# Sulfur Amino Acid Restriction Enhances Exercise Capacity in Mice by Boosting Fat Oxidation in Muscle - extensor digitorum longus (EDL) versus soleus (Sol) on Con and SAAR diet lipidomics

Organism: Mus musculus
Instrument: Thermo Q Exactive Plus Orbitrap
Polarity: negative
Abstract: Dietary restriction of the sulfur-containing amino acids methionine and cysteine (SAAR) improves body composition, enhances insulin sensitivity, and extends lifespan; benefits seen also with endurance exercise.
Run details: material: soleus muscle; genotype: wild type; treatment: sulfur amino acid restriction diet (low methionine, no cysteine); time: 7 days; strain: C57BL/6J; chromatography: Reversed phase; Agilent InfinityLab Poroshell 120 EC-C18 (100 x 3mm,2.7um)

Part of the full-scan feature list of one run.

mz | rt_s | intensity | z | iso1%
551.504 | 756 | 3.8e5 | 1 | 42
780.594 | 756 | 2.1e5 | - | -
697.603 | 756 | 2.0e5 | - | -
414.302 | 756 | 1.9e5 | - | -
397.312 | 756 | 1.5e5 | - | -
459.188 | 756 | 1.5e5 | - | -
364.322 | 756 | 1.5e5 | - | -
434.309 | 757 | 1.1e6 | 1 | 26
411.348 | 757 | 4.0e5 | 1 | 29
800.523 | 757 | 2.3e5 | - | -
858.529 | 757 | 2.2e5 | - | -
734.311 | 759 | 9.8e5 | 1 | 30
951.576 | 759 | 9.6e5 | 1 | 61
379.283 | 759 | 6.3e5 | 1 | 25
975.621 | 759 | 4.9e5 | 1 | 67
846.530 | 759 | 4.2e5 | 1 | 57
635.563 | 759 | 2.6e5 | - | -
375.291 | 759 | 2.5e5 | - | -
335.296 | 759 | 1.8e5 | - | -
675.268 | 759 | 1.8e5 | - | -
737.285 | 759 | 1.7e5 | - | -
710.266 | 759 | 1.5e5 | - | -
829.570 | 759 | 1.4e5 | - | -
717.572 | 760 | 9.2e5 | - | -
521.494 | 760 | 8.7e5 | 1 | 39
978.595 | 760 | 4.1e5 | 1 | 67
750.305 | 760 | 3.5e5 | 1 | 33
398.336 | 760 | 2.5e5 | - | -
537.416 | 760 | 2.0e5 | - | -
658.278 | 760 | 1.7e5 | - | -
433.311 | 760 | 1.4e5 | - | -
584.489 | 760 | 1.4e5 | - | -
591.536 | 760 | 1.3e5 | - | -
665.573 | 762 | 2.9e5 | 1 | 46
788.521 | 763 | 3.9e5 | - | -
842.580 | 763 | 1.9e5 | - | -
251.166 | 763 | 1.6e5 | - | -
888.577 | 763 | 1.6e5 | - | -
670.563 | 763 | 1.5e5 | - | -
639.448 | 763 | 1.3e5 | - | -
966.564 | 763 | 1.3e5 | 1 | 61
504.349 | 764 | 8.2e5 | 1 | 43
774.508 | 764 | 6.0e5 | 1 | 57
911.523 | 764 | 1.7e5 | - | -
608.571 | 764 | 1.4e5 | - | -
829.521 | 766 | 7.7e5 | - | -
549.416 | 766 | 6.1e5 | 1 | 38
732.590 | 766 | 1.9e5 | 1 | 60
805.477 | 766 | 1.8e5 | 1 | 47
612.413 | 766 | 1.7e5 | 1 | 33
425.400 | 766 | 1.6e5 | - | -
705.571 | 766 | 1.4e5 | 1 | 39
637.578 | 767 | 3.7e5 | 1 | 47
924.597 | 767 | 3.5e5 | 1 | 48
418.297 | 767 | 2.7e5 | - | -
282.252 | 767 | 2.7e5 | - | -
500.338 | 767 | 1.4e5 | - | -
437.327 | 767 | 1.4e5 | - | -
254.249 | 769 | 4.0e5 | - | -
729.616 | 769 | 3.9e5 | - | -
644.242 | 769 | 3.8e5 | 1 | 30
850.538 | 769 | 3.4e5 | 1 | 51
223.028 | 769 | 1.5e5 | - | -
353.343 | 770 | 9.1e5 | 1 | 31
732.295 | 770 | 4.3e5 | 1 | 32
227.202 | 770 | 2.8e5 | - | -
965.760 | 770 | 2.4e5 | - | -
323.296 | 770 | 2.2e5 | - | -
943.553 | 770 | 1.9e5 | - | -
439.416 | 770 | 1.8e5 | - | -
213.150 | 770 | 1.8e5 | - | -
519.348 | 770 | 1.4e5 | - | -
283.416 | 770 | 1.4e5 | - | -
991.552 | 771 | 2.9e5 | 1 | 51
841.626 | 771 | 2.4e5 | 1 | 31
997.765 | 771 | 1.7e5 | - | -
908.601 | 771 | 1.7e5 | - | -
758.476 | 771 | 1.7e5 | - | -
523.473 | 771 | 1.3e5 | - | -
501.395 | 771 | 1.3e5 | - | -
397.332 | 773 | 9.7e5 | - | -
471.442 | 773 | 3.0e5 | 1 | 40
595.494 | 773 | 1.4e5 | - | -
271.228 | 773 | 1.2e5 | - | -
918.547 | 774 | 9.3e5 | 1 | 48
379.358 | 774 | 5.4e5 | 1 | 27
812.501 | 774 | 5.4e5 | 1 | 45
967.553 | 774 | 5.2e5 | 1 | 79
764.498 | 774 | 2.3e5 | 1 | 43
486.359 | 774 | 1.9e5 | - | -
634.296 | 774 | 1.8e5 | - | -
515.374 | 774 | 1.7e5 | - | -
800.521 | 774 | 1.5e5 | 1 | 59
837.317 | 774 | 1.4e5 | - | -
839.619 | 776 | 9.1e5 | 1 | 61
870.548 | 776 | 4.1e5 | 1 | 49
765.610 | 776 | 3.7e5 | - | -
794.535 | 776 | 2.9e5 | 1 | 38
790.632 | 776 | 2.2e5 | 1 | 58
890.553 | 776 | 2.1e5 | - | -
831.559 | 776 | 1.5e5 | - | -
947.587 | 776 | 1.4e5 | 1 | 66
714.505 | 777 | 1.5e5 | - | -
467.410 | 777 | 1.4e5 | - | -
966.763 | 777 | 1.4e5 | - | -
664.292 | 777 | 1.3e5 | - | -
550.334 | 778 | 5.4e5 | 1 | 45
652.287 | 778 | 3.5e5 | 1 | 39
779.295 | 778 | 3.2e5 | 1 | 31
565.521 | 778 | 2.8e5 | 1 | 40
753.451 | 778 | 1.6e5 | - | -
675.268 | 778 | 1.3e5 | - | -
649.578 | 778 | 1.3e5 | - | -
687.521 | 780 | 2.3e5 | 1 | 60
786.530 | 781 | 1.1e6 | 1 | 45
856.511 | 781 | 1.0e6 | 1 | 56
411.348 | 781 | 4.0e5 | 1 | 27
651.594 | 781 | 2.3e5 | 1 | 40
938.513 | 781 | 2.2e5 | 1 | 60
611.412 | 781 | 2.0e5 | - | -
912.569 | 782 | 8.5e5 | 1 | 37
776.546 | 782 | 5.4e5 | 1 | 52
535.509 | 782 | 5.4e5 | 1 | 44
623.562 | 782 | 3.2e5 | 1 | 47
737.285 | 782 | 2.9e5 | - | -
874.560 | 782 | 2.4e5 | - | -
430.332 | 784 | 1.1e6 | 1 | 32
537.380 | 784 | 8.6e5 | 1 | 32
710.266 | 784 | 2.2e5 | - | -
328.286 | 784 | 2.1e5 | - | -
720.295 | 784 | 1.7e5 | - | -
510.395 | 785 | 5.5e5 | 1 | 43
686.478 | 785 | 5.3e5 | 1 | 34
745.609 | 785 | 5.2e5 | - | -
607.567 | 785 | 3.4e5 | - | -
803.654 | 785 | 2.6e5 | - | -
866.589 | 785 | 2.3e5 | - | -
282.280 | 785 | 1.8e5 | - | -
779.640 | 785 | 1.5e5 | - | -
633.583 | 785 | 1.5e5 | - | -
919.880 | 785 | 1.4e5 | - | -
453.431 | 785 | 1.4e5 | - | -
989.832 | 785 | 1.3e5 | - | -
796.548 | 785 | 1.3e5 | - | -
821.533 | 787 | 1.0e6 | - | -
709.647 | 787 | 9.4e5 | 1 | 53
461.364 | 787 | 7.7e5 | 1 | 31
521.384 | 787 | 6.6e5 | 1 | 33
777.631 | 787 | 4.9e5 | 1 | 36
902.554 | 787 | 4.6e5 | 1 | 52
732.294 | 787 | 4.1e5 | - | -
437.400 | 787 | 3.4e5 | 1 | 30
685.396 | 787 | 2.7e5 | 1 | 48
795.592 | 787 | 2.4e5 | - | -
663.638 | 787 | 2.3e5 | - | -
739.407 | 787 | 2.3e5 | - | -
725.427 | 787 | 2.0e5 | - | -
663.593 | 787 | 2.0e5 | 1 | 60
947.910 | 787 | 1.6e5 | - | -
932.601 | 788 | 1.2e6 | 1 | 58
737.538 | 788 | 8.8e5 | 1 | 40
944.563 | 788 | 8.1e5 | 1 | 60
551.540 | 788 | 3.5e5 | 1 | 35
918.586 | 788 | 3.2e5 | 1 | 74
605.551 | 788 | 2.9e5 | 1 | 47
424.062 | 788 | 2.5e5 | - | -
621.583 | 788 | 2.3e5 | 1 | 46
426.059 | 788 | 1.9e5 | - | -
908.520 | 788 | 1.5e5 | - | -
567.282 | 788 | 1.4e5 | - | -
435.327 | 788 | 1.4e5 | - | -
655.421 | 789 | 9.8e5 | 1 | 49
519.478 | 789 | 4.8e5 | 1 | 40
794.535 | 789 | 3.6e5 | 1 | 60
487.261 | 789 | 2.6e5 | - | -
284.260 | 789 | 2.6e5 | - | -
770.534 | 789 | 2.1e5 | 1 | 65
609.438 | 789 | 2.1e5 | - | -
600.331 | 789 | 2.1e5 | - | -
808.490 | 789 | 1.9e5 | 1 | 74
612.272 | 789 | 1.8e5 | - | -
617.552 | 789 | 1.6e5 | - | -
975.944 | 791 | 1.1e6 | 1 | 61
639.442 | 791 | 6.0e5 | - | -
838.516 | 791 | 4.9e5 | 1 | 60
808.550 | 791 | 4.8e5 | 1 | 47
588.478 | 791 | 3.7e5 | 1 | 48
790.515 | 791 | 3.4e5 | - | -
787.619 | 791 | 3.1e5 | - | -
658.277 | 791 | 2.9e5 | - | -
991.937 | 791 | 2.5e5 | 1 | 88
771.626 | 791 | 1.9e5 | - | -
488.257 | 791 | 1.7e5 | - | -
648.248 | 791 | 1.6e5 | - | -
802.638 | 791 | 1.4e5 | - | -
924.573 | 792 | 9.8e5 | 1 | 66
683.606 | 792 | 6.1e5 | 1 | 61
967.880 | 792 | 4.2e5 | 1 | 68
981.767 | 792 | 3.8e5 | 1 | 61
939.849 | 792 | 3.3e5 | 1 | 67
